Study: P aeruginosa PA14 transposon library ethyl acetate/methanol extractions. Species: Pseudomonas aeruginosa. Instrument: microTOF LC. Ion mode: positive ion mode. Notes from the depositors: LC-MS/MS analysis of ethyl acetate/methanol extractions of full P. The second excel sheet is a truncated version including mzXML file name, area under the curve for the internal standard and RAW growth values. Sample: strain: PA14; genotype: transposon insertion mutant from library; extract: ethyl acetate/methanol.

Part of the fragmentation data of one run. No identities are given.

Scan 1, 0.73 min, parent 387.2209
187.108 999
128.106 181
152.083 122
129.103 118
201.111 115
141.103 111
167.089 111
173.131 107
103.055 104
291.138 100
272.988 89
188.069 85
269.105 85
195.992 74
215.139 55

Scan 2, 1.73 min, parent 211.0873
211.083 999
168.067 759
196.064 308
183.088 223
197.063 132
169.069 115
182.085 90
181.076 62
192.068 51
95.050 49
130.039 42
184.085 40
118.059 39
141.053 35
85.032 32
193.076 32
163.076 31

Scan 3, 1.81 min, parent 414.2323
244.129 999
213.122 531
116.072 164
147.075 155
214.117 136
245.118 130
70.061 128
86.097 124
227.102 118
229.150 109
130.057 99
143.117 99
263.126 97
195.065 82
199.182 71
87.096 65
69.069 63
181.107 63

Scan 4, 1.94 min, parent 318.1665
300.171 999
227.116 654
70.063 370
255.113 364
244.161 277
181.095 239
228.122 239
125.071 220
301.165 218
217.131 200
120.082 169
147.115 147
153.097 124
245.130 106
173.128 103
84.079 100
98.060 97
226.154 95

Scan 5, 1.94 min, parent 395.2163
266.125 999
217.113 457
249.100 390
155.090 355
197.127 335
110.070 281
198.129 255
363.184 253
300.144 170
169.133 152
328.148 139
156.093 117
334.185 109
70.066 100
221.104 96
176.086 92
218.118 92
244.166 85

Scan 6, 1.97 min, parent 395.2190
266.123 999
110.071 801
155.091 595
217.115 565
249.093 375
70.063 212
314.166 191
176.078 189
235.115 168
181.094 151
248.119 146
363.176 144
339.201 140
199.101 135
207.127 134
267.128 128
86.093 123
220.117 123

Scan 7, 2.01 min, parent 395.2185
266.127 999
155.090 713
110.071 692
217.115 506
70.064 469
249.096 365
297.158 253
199.101 249
314.165 249
260.095 228
356.186 207
330.130 166
213.119 158
339.208 158
168.112 153
198.117 153
321.158 153
84.077 149

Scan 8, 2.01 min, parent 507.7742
217.116 999
314.169 691
363.171 491
266.123 488
346.154 488
345.167 339
473.229 322
337.198 288
474.218 288
213.122 281
155.093 268
475.205 257
191.084 227
207.116 207
208.109 196
328.148 186
446.206 186
491.228 173

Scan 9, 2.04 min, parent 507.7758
217.117 999
314.171 726
266.123 551
363.176 460
345.167 329
237.116 318
110.070 297
191.081 277
346.153 261
218.116 258
474.211 232
235.120 229
328.181 200
209.092 188
300.142 188
155.093 177
208.111 174
199.110 153

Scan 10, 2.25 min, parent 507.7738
217.119 999
314.166 736
312.194 529
346.158 494
266.122 470
215.139 411
363.170 391
328.183 370
208.107 356
345.164 325
473.222 297
110.074 290
315.170 290
474.218 283
180.113 273
195.110 266
183.146 263
70.063 252

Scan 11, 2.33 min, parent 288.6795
110.069 999
178.132 503
223.155 409
95.063 160
251.145 129
116.071 119
70.064 118
179.141 93
117.071 69
123.126 66
193.129 64
280.293 58
155.093 56
195.109 56
210.086 56
246.192 56
167.056 55
152.067 53

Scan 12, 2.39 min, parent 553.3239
229.152 999
212.105 549
440.246 251
325.185 249
309.145 208
183.146 159
326.179 154
211.141 130
343.194 120
230.129 118
267.131 109
308.160 107
307.183 101
441.247 74
219.082 64
184.111 63
284.153 61
70.064 59
